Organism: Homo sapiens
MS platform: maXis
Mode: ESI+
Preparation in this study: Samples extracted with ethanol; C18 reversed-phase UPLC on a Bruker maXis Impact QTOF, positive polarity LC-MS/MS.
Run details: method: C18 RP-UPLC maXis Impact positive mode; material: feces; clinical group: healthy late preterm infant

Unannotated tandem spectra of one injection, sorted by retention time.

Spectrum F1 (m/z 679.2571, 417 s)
strong (>30%): 365.1386 337.1070
medium (5-30%): 366.1415 338.1108 133.0868 247.2059 89.0603
weak (<5%): 291.2347 177.1149 367.1440 407.2081

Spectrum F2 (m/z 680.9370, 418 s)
strong (>30%): 365.1385 337.1069
medium (5-30%): 366.1429 133.0867 177.1126 247.2068 89.0612 338.1096 291.2328 451.2353 121.0659
weak (<5%): 166.0924 407.2032 144.0774 367.1424 165.0914 495.2639

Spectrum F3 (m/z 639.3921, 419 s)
strong (>30%): 639.3892
medium (5-30%): 636.3796 133.0868 636.8824 89.0610
weak (<5%): 247.2064 177.1126 637.3851 144.0785 291.2334 495.2625 407.2050 165.0910 451.2293 166.0932 121.0661 188.1041 221.1371 149.0976 210.1205 147.0803 365.1376

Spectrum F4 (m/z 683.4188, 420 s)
strong (>30%): 683.4161
medium (5-30%): 365.1385 366.1424 338.1123 680.4059 133.0880 337.1053 247.2078 177.1139 680.9052
weak (<5%): 89.0607 291.2344 367.1465 121.0657 451.2354 681.4183 144.0769 407.2116 495.2536 166.0916 311.2017 188.1060

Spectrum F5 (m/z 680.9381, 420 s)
strong (>30%): 365.1383 337.1060
medium (5-30%): 366.1417 133.0875 338.1124 177.1134 247.2072
weak (<5%): 291.2332 89.0604 121.0661 144.0789 166.0905 407.2063

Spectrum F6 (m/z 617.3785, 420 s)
strong (>30%): 617.3755 540.0089 477.9921 558.0206
medium (5-30%): 475.9962 393.9723 455.9897 413.9799 415.9729 133.0864 614.3703 331.9549 337.1054 614.8684 351.9622 89.0609
weak (<5%): 247.2069 451.2342 144.0791 615.3690 395.9667 457.9880

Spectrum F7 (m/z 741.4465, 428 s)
strong (>30%): 741.4446
weak (<5%): 738.5067 427.1148 739.4639 337.1124 391.0924 684.4446

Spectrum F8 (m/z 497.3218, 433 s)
strong (>30%): 497.3246
medium (5-30%): 494.3162 494.8168 303.1841 495.3152 105.0335 177.1115 133.0872
weak (<5%): 451.2117

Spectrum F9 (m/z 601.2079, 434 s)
strong (>30%): 601.2078
medium (5-30%): 381.0971 233.0799 479.1701 382.0998
weak (<5%): 480.1721 89.0612 133.0850 407.0638 234.0846 177.1121 341.3055 163.0739 365.1391 261.1121 415.2572

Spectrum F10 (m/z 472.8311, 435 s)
strong (>30%): 133.0825 89.0588 221.1411 471.3111 285.1738

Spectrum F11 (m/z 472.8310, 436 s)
strong (>30%): 133.0869 89.0603 470.3383 450.2967

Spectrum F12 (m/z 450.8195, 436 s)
strong (>30%): 277.0947 407.0554 285.0677 149.0609 337.1052 227.1037 215.0256 105.0353 233.0611 133.0856
